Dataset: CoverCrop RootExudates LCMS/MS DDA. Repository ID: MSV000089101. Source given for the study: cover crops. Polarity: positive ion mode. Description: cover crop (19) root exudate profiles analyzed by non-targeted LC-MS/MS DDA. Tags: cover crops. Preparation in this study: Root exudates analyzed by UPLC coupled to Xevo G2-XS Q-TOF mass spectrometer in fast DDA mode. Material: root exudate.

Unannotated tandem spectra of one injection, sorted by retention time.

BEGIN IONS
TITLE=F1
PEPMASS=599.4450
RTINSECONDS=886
89.0562 59
91.0760 80
129.8329 54
133.0802 52
139.0739 67
260.9310 62
341.0070 98
367.0403 46
371.2293 54
415.2572 157
503.3081 46
558.3635 57
559.5098 999
559.5323 707
END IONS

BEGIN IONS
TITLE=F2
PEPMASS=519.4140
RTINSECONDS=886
85.1006 456
121.1073 912
147.0696 413
151.0723 739
184.9818 521
269.2291 435
281.0368 478
281.0553 999
282.0580 652
291.1494 782
355.0847 891
363.2497 739
458.3284 391
479.2748 391
END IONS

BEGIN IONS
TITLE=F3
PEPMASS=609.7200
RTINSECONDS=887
195.1251 820
231.0906 749
325.3181 785
359.7277 713
380.0666 713
500.1891 999
500.2845 927
550.5019 642
582.8079 713
END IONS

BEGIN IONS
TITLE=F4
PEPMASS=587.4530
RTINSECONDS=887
151.1111 85
161.0165 89
241.0023 89
313.1355 102
489.5069 97
545.4391 85
546.4833 80
547.4216 144
587.4482 999
END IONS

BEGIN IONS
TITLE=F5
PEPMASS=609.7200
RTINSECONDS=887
65.9327 304
74.0965 999
107.0689 348
206.8873 261
207.1012 289
271.1477 275
355.9627 535
431.1542 304
455.5067 521
472.8518 377
474.0263 304
527.4061 261
528.9596 739
537.5362 304
546.6929 507
END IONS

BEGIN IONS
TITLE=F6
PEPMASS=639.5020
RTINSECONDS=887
164.0722 27
279.1768 20
283.2656 22
294.1690 21
301.0905 20
345.2340 23
357.0937 27
443.3931 18
589.3890 20
601.5026 24
621.4175 20
639.5072 999
END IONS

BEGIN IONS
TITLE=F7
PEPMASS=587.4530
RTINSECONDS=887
133.0871 193
280.1559 156
332.8767 149
367.0142 134
418.1186 149
449.3670 134
458.2933 134
504.9238 141
541.3578 282
541.4315 134
561.3040 134
587.4556 999
END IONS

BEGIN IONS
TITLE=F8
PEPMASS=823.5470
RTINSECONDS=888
301.9758 134
351.1349 109
377.3093 334
382.2318 140
392.2662 195
489.2843 122
504.4880 152
540.3667 328
559.4973 115
596.4228 115
655.1324 115
682.4944 146
721.6545 164
724.2415 128
734.5367 164
760.4965 188
795.2209 225
797.0880 176
823.5358 999
END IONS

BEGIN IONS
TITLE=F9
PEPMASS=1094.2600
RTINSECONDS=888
234.9257 176
244.9671 185
321.2216 151
424.2707 378
471.7519 999
489.4281 243
559.5090 521
559.5315 159
579.1823 176
641.4121 168
747.3992 319
759.2666 159
818.5307 168
851.5622 151
925.4745 168
1029.8591 159
END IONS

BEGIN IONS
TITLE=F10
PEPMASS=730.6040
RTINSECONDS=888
74.0999 339
237.1218 999
246.1214 393
250.1601 428
381.1671 321
451.2535 357
451.2709 446
585.5615 321
667.4545 374
689.5658 357
712.5849 374
END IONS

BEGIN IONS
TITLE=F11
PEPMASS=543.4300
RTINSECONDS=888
67.0588 327
93.0719 617
119.0902 509
121.1002 454
133.1019 363
135.1232 818
147.1168 345
170.9627 382
199.1532 599
273.1094 999
275.1657 944
283.0765 363
285.2622 327
325.1412 599
379.4037 327
390.1255 345
413.9660 853
463.3543 345
478.2256 382
485.4007 436
498.4348 345
502.4616 363
526.5309 472
END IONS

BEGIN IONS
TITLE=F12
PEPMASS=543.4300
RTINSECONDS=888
107.0911 30
132.0832 29
135.1211 32
147.0046 29
147.1215 51
161.1372 48
204.2153 36
205.0205 109
227.1799 36
273.2422 82
303.1390 27
329.1142 43
381.2394 32
429.2150 27
496.3458 77
503.4520 26
543.4376 999
END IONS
